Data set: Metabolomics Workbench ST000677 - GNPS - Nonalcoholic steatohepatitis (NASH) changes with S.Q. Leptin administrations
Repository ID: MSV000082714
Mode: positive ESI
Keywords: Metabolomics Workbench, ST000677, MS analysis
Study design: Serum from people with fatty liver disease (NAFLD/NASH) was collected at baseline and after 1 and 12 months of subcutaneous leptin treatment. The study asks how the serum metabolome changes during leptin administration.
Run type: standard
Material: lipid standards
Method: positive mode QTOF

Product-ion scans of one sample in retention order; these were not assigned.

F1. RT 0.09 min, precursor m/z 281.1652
strong (>30%): 149.021 150.024 151.026
medium (5-30%): 206.086 207.088 281.161
weak (<5%): 121.027 122.030 205.084

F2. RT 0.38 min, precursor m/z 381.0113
strong (>30%): 135.002 299.008
medium (5-30%): 217.004 217.080 381.008
weak (<5%): 186.997 299.121

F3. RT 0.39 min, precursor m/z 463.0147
strong (>30%): 135.001 299.008 463.014
medium (5-30%): 217.003 217.080 268.998 381.086
weak (<5%): 186.996

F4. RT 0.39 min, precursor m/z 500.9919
strong (>30%): 186.995 254.983 268.998 418.990 500.992
medium (5-30%): 104.993 172.980 336.987 350.999 433.009

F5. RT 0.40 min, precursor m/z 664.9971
strong (>30%): 268.998 500.992 515.009 664.996
medium (5-30%): 186.995 254.983 351.000 418.988 433.004 582.994
weak (<5%): 299.006 336.989 500.924 583.025 597.005 597.052 634.969

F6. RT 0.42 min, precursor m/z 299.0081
strong (>30%): 135.003 299.007
medium (5-30%): 130.936 186.999 217.008 217.079 217.101
weak (<5%): 239.093 255.025

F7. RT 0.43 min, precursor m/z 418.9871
strong (>30%): 104.993 186.996 254.982 268.999 418.986
medium (5-30%): 172.980 350.991
weak (<5%): 90.981 149.016 268.149 290.937 337.142 375.009

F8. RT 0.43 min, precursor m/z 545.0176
strong (>30%): 299.007 545.018
medium (5-30%): 135.002 186.992 217.001 267.127 268.999 269.034 301.136 320.931 380.954 381.015 381.089 402.932 433.022 458.981 462.956 463.004 463.028 484.958 501.021
weak (<5%): 104.994 105.028 187.040 226.988 244.951 298.952 328.918 403.101 419.018 463.053 484.943 484.998

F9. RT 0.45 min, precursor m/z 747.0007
strong (>30%): 409.152 621.008 642.986 746.995
medium (5-30%): 128.952 418.989 478.988 500.855 500.995 502.915 520.925 560.985 580.919 624.755 624.821 626.841 642.906 684.859 686.850 686.903 686.990 702.931 702.990

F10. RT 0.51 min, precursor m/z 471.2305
strong (>30%): 471.228
medium (5-30%): 59.063 411.172
weak (<5%): 85.078 128.954 263.021 301.142 345.012 408.936 412.181 413.280 453.120

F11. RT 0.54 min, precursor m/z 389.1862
strong (>30%): 105.071 389.184
medium (5-30%): 106.074 107.077 121.066
weak (<5%): 70.041 79.055 93.066 122.067 123.069 129.052 148.065 269.127 283.103 328.965 345.016 368.949 371.165 372.223 372.334

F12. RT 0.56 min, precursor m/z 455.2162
strong (>30%): 69.046
medium (5-30%): 105.075 387.187
weak (<5%): 121.069 335.084 352.996
